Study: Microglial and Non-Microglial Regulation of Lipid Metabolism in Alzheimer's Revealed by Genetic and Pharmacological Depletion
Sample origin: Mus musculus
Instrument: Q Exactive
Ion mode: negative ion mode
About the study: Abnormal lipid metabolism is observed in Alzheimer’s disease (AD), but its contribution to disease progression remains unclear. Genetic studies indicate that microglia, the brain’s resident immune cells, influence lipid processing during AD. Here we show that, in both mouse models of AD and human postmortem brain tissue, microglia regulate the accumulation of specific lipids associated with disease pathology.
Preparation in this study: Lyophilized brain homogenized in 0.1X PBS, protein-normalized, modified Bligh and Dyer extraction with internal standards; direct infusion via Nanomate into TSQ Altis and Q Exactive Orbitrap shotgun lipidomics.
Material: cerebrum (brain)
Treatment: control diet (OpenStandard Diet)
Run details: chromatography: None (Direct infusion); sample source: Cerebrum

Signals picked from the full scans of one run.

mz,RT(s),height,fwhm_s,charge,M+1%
587.952,81,2.3e4,6,-,-
559.951,82,1.6e6,19,-,-
592.947,82,1.6e6,37,-,-
642.943,82,1.6e6,19,1,5
725.935,82,1.0e6,18,-,-
675.939,82,9.4e5,18,-,-
625.942,82,7.9e5,19,1,59
792.933,82,7.6e5,36,-,-
759.937,82,4.8e5,18,-,-
567.948,82,4.3e5,37,-,-
584.949,82,4.2e5,20,-,-
593.448,82,3.9e5,19,-,-
667.942,82,3.7e5,19,-,-
560.452,82,3.6e5,39,-,-
708.934,82,3.4e5,18,-,-
634.946,82,3.3e5,19,-,-
809.934,82,3.3e5,39,-,-
726.437,82,2.8e5,19,-,-
750.934,82,2.6e5,18,-,-
626.443,82,2.3e5,18,1,46
601.950,82,1.7e5,10,-,-
759.432,82,1.6e5,17,-,-
990.922,82,1.6e5,19,-,-
618.446,82,1.5e5,11,-,-
992.415,82,1.4e5,17,-,-
558.953,82,1.3e5,12,-,-
691.944,82,1.2e5,19,-,-
641.946,82,1.2e5,18,-,-
635.447,82,1.0e5,10,-,-
677.446,82,8.4e4,15,-,-
645.910,82,8.4e4,18,-,-
894.887,82,7.6e4,8,-,-
581.965,82,5.2e4,18,-,-
602.452,82,4.4e4,17,-,-
646.953,82,4.3e4,16,-,-
934.923,82,3.1e4,19,-,-
679.407,82,3.0e4,19,-,-
692.940,82,1.3e6,36,1,7
710.444,82,2.3e5,35,-,-
684.942,82,2.2e5,19,-,-
791.927,82,1.2e5,8,-,-
683.936,82,9.6e4,11,-,-
916.918,82,9.4e4,16,-,-
751.435,82,9.1e4,17,-,-
628.909,82,8.2e4,19,-,-
911.888,82,7.1e4,18,-,-
866.921,82,6.9e4,11,-,-
884.927,82,5.7e4,9,-,-
710.945,82,5.7e4,10,-,-
619.413,82,5.4e4,15,-,-
738.502,82,2.5e4,6,-,-
776.557,82,2.3e4,15,-,-
895.389,82,2.2e4,9,-,-
860.589,82,2.2e4,6,-,-
605.953,82,2.2e4,9,-,-
770.950,82,2.1e4,5,-,-
823.578,82,1.9e4,4,-,-
736.438,82,1.9e4,23,-,-
754.938,83,1.6e5,36,1,22
867.928,83,1.5e5,16,-,-
768.436,83,1.1e5,18,-,-
701.943,83,7.1e4,18,-,-
870.925,83,6.8e4,31,-,-
807.931,83,3.9e4,39,-,-
779.401,83,3.9e4,14,-,-
867.423,83,3.4e4,9,-,-
720.857,83,3.2e4,5,-,-
721.940,83,3.0e4,20,-,-
737.491,83,2.8e4,4,-,-
679.358,83,2.1e4,5,-,-
854.931,83,1.4e5,32,-,-
794.893,83,3.7e4,19,-,-
618.964,83,2.8e4,8,-,-
974.828,83,2.1e4,5,-,-
765.565,84,3.0e4,3,-,-
851.931,84,2.9e4,6,-,-
844.559,84,2.9e4,4,-,-
725.438,84,2.3e4,4,-,-
970.918,84,5.8e4,17,-,-
568.967,84,4.0e4,15,-,-
949.914,84,3.5e4,14,-,-
777.510,84,2.9e4,4,-,-
723.454,84,1.9e4,6,-,-
746.946,86,2.1e4,4,-,-
817.932,87,1.8e5,35,-,-
976.420,87,1.5e5,35,-,-
906.923,87,8.9e4,21,-,-
711.901,87,7.7e4,6,-,-
743.940,87,7.5e4,17,-,-
774.937,87,7.4e4,8,-,-
816.924,87,5.3e4,16,-,-
784.431,87,4.8e4,17,-,-
960.425,87,4.6e4,14,-,-
810.939,87,4.6e4,7,-,-
917.420,87,3.6e4,24,-,-
855.934,87,3.5e4,16,-,-
912.389,87,3.2e4,27,-,-
684.437,87,3.1e4,18,-,-
851.931,87,2.9e4,3,-,-
753.954,87,2.9e4,12,-,-
592.451,87,2.6e4,16,-,-
889.933,87,2.6e4,8,-,-
995.381,87,2.6e4,4,-,-
923.920,87,2.5e4,4,-,-
918.831,87,2.3e4,3,-,-
672.952,87,2.1e4,7,-,-
768.937,87,2.0e4,8,-,-
650.940,87,2.4e5,19,-,-
778.899,87,9.8e4,7,-,-
818.433,87,7.8e4,17,-,-
685.444,87,7.3e4,15,-,-
844.890,87,4.8e4,17,-,-
734.435,87,4.2e4,32,-,-
785.437,87,4.1e4,18,-,-
653.961,87,2.9e4,8,-,-
602.317,87,2.5e4,7,-,-
971.923,87,2.1e4,6,-,-
756.379,87,1.8e4,5,-,-
595.913,88,6.8e4,8,-,-
834.428,88,5.7e4,16,-,-
552.455,88,4.3e4,7,-,-
668.945,88,3.8e4,15,-,-
661.904,88,3.7e4,19,-,-
573.958,88,2.4e4,5,-,-
988.841,88,2.3e4,6,-,-
895.892,88,2.3e4,5,-,-
587.970,88,1.7e4,8,-,-
659.944,88,1.1e6,19,1,6
742.937,88,1.0e6,37,-,-
775.932,88,8.9e5,39,1,16
825.929,88,8.3e5,39,1,17
709.941,88,7.8e5,19,-,-
875.925,88,7.2e5,18,1,15
858.924,88,6.2e5,18,1,44
808.928,88,6.1e5,18,-,-
925.922,88,5.8e5,37,1,21
758.931,88,5.0e5,19,-,-
575.945,88,4.8e5,36,-,-
617.945,88,4.6e5,19,1,7
975.918,88,4.5e5,17,1,19
643.445,88,4.2e5,20,-,-
610.449,88,4.1e5,18,-,-
941.917,88,3.6e5,17,1,90
717.938,88,3.3e5,37,-,-
826.431,88,3.2e5,17,-,-
991.913,88,3.2e5,39,-,-
776.434,88,3.1e5,36,1,14
891.919,88,3.1e5,16,-,-
743.438,88,3.0e5,36,-,-
676.440,88,2.9e5,18,2,101
700.937,88,2.9e5,18,-,-
800.930,88,2.8e5,19,1,13
793.435,88,2.6e5,39,-,-
850.927,88,2.4e5,16,-,-
600.944,88,2.2e5,19,-,-
909.423,88,2.2e5,37,2,78
926.424,88,2.1e5,35,2,57
959.419,88,2.1e5,7,-,-
577.453,88,2.0e5,7,-,-
890.929,88,2.0e5,19,-,-
956.920,88,1.8e5,19,-,-
760.439,88,1.7e5,18,-,-
950.920,88,1.5e5,16,-,-
983.916,88,1.4e5,17,1,33
974.912,88,1.4e5,40,-,-
608.951,88,1.3e5,18,-,-
585.451,88,1.2e5,18,-,-
966.915,88,1.2e5,16,1,63
591.949,88,1.2e5,16,-,-
810.436,88,1.1e5,19,-,-
917.924,88,1.1e5,17,-,-
728.902,88,1.0e5,5,-,-
593.950,88,9.1e4,19,-,-
901.425,88,7.9e4,7,-,-
951.422,88,7.5e4,8,-,-
940.925,88,7.0e4,8,-,-
878.892,88,6.5e4,6,-,-
868.429,88,6.3e4,15,-,-
934.421,88,5.7e4,18,-,-
984.417,88,5.1e4,6,2,89
918.426,88,5.1e4,8,-,-
751.939,88,4.8e4,6,-,-
928.889,88,4.5e4,18,-,-
762.400,88,3.8e4,4,-,-
681.959,88,3.6e4,6,-,-
821.514,88,3.4e4,7,-,-
862.392,88,3.1e4,8,-,-
838.937,88,3.0e4,6,-,-
575.442,88,2.8e4,6,-,-
899.918,88,2.6e4,5,-,-
677.948,88,2.6e4,6,-,-
629.410,88,2.5e4,10,-,-
892.531,88,2.5e4,10,-,-
748.522,88,2.4e4,14,-,-
598.956,88,2.2e4,2,-,-
623.295,88,2.2e4,11,-,-
805.518,88,2.2e4,5,-,-
596.415,88,2.1e4,9,-,-
919.939,88,2.0e4,10,-,-
836.893,88,2.0e4,6,-,-
